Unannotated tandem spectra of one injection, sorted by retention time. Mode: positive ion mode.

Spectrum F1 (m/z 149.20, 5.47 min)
MZ: 138.0974,133.9542,132.0486,131.1059,127.8917,127.1220,121.8847,120.9699,119.1124,108.1330,107.1279,93.0249,87.0135,82.9555
intensity: 13,3,45,100,15,14,4,51,6,17,45,5,16,4

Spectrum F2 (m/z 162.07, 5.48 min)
MZ: 147.1072,145.0391,143.9589,137.9910,134.0401,121.1146,118.8922,116.0946,114.9166,97.0729,72.0523
intensity: 3,7,18,15,11,5,100,6,4,3,7

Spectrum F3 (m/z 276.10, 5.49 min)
MZ: 267.0268,261.1692,259.0754,258.0262,257.1167,248.0938,244.2347,240.9982,240.2833,234.0809,233.0354,232.1389,231.0677,230.1013,218.1147,217.1495,216.0960,214.1711,203.0814,188.1843,176.0499,159.9899
intensity: 4,4,22,100,3,5,6,5,3,9,4,21,6,16,9,7,8,10,3,3,4,3

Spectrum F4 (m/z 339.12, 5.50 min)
MZ: 322.1378,321.1099,320.1751,311.0910,302.9975,295.1301,294.0744,293.0381,279.1433,277.1855,275.1112,266.2220
intensity: 17,100,10,3,10,8,5,11,4,8,4,3

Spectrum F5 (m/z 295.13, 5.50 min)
MZ: 285.8856,278.0532,277.1109,276.1835,267.2082,259.0762,251.2075,250.2378,249.1338,248.2105,235.2398,233.2159,230.9907,230.1429,221.0834
intensity: 4,17,100,26,5,6,10,7,13,5,7,8,4,4,4

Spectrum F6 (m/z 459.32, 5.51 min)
MZ: 450.3421,442.0971,441.1275,423.9286,422.8717,416.2658,415.0310,414.0176,413.0533,405.9362,405.0148,400.1018,399.3180,397.2104,395.9183,395.0637,380.2236
intensity: 3,34,100,17,20,9,11,4,11,4,3,5,4,8,3,5,4

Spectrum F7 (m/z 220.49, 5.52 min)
MZ: 205.1121,204.1759,203.0328,202.0777,193.1764,192.1022,191.1457,188.1190,179.0694,177.9609,176.9719,176.0249,175.0770,174.1122,164.0784,162.1097,148.0747,99.9531
intensity: 3,6,100,43,8,12,4,4,3,12,12,11,8,12,5,4,4,5

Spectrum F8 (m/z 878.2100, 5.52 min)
MZ: 861.3639,860.0262,859.3502,857.9835,843.3193,842.5296,834.0477,833.3756,815.1580,797.9525,797.4163,769.9138,757.8258,751.7354,645.8361,610.0521,531.2409,502.3878,493.9429,488.2094,482.1712,476.2775,472.2032,445.0599,434.2024,421.8593,323.9099,272.1676,254.9499
intensity: 12,100,71,13,23,3,33,5,25,3,11,15,44,9,10,5,8,20,5,5,9,3,7,12,8,5,17,8,8

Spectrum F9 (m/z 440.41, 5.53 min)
MZ: 431.3894,424.2070,423.1159,422.1251,412.2458,408.1544,405.0092,404.1022,397.2286,396.2537,395.1061,394.1992,379.1547,378.1494,360.2740,350.2266
intensity: 5,7,60,100,4,4,11,16,5,13,8,10,3,9,3,3

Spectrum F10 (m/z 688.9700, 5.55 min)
MZ: 671.8041,670.9986,670.3544,669.8134,666.8234,662.6730,659.2481,656.8164,653.9971,652.8976,652.0936,645.2441,644.1669,628.2944,627.2439,625.8853,609.2432,608.0105,604.2420,598.1563,590.1578,588.8562,586.0190,576.8506,573.2363,571.4151,565.8041,532.2232,487.4032,458.8446,445.0660,442.0332,334.4109,333.1766,310.3329,262.0033
intensity: 4,100,20,39,4,8,8,4,10,35,27,24,6,24,16,20,4,8,4,4,11,9,6,11,4,4,4,7,4,5,4,9,7,5,4,4

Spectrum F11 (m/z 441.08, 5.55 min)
MZ: 424.0136,423.0481,422.0915,413.1126,409.0523,406.0573,405.0292,403.9855,398.2208,397.1544,396.0938,395.1225,394.0386,387.0424,379.8855,379.1339
intensity: 18,100,39,3,4,3,14,8,4,9,12,10,4,3,4,5

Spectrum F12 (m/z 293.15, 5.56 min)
MZ: 276.1500,275.1049,274.2159,265.1557,264.1700,263.1358,257.1540,249.1550,248.1020,247.1216,234.0642,233.1844,232.0924,231.0619,221.0256,220.1968,219.0720,205.2039
intensity: 27,100,14,8,3,6,7,17,6,9,5,5,4,7,4,4,5,6

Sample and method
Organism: Ircinia campana
MS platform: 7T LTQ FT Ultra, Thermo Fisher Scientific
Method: reverse phase LC, positive ESI, FT-ICR
Setting: near-shore hard bottom reef
Material: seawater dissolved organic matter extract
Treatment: inhalant reef water
Title: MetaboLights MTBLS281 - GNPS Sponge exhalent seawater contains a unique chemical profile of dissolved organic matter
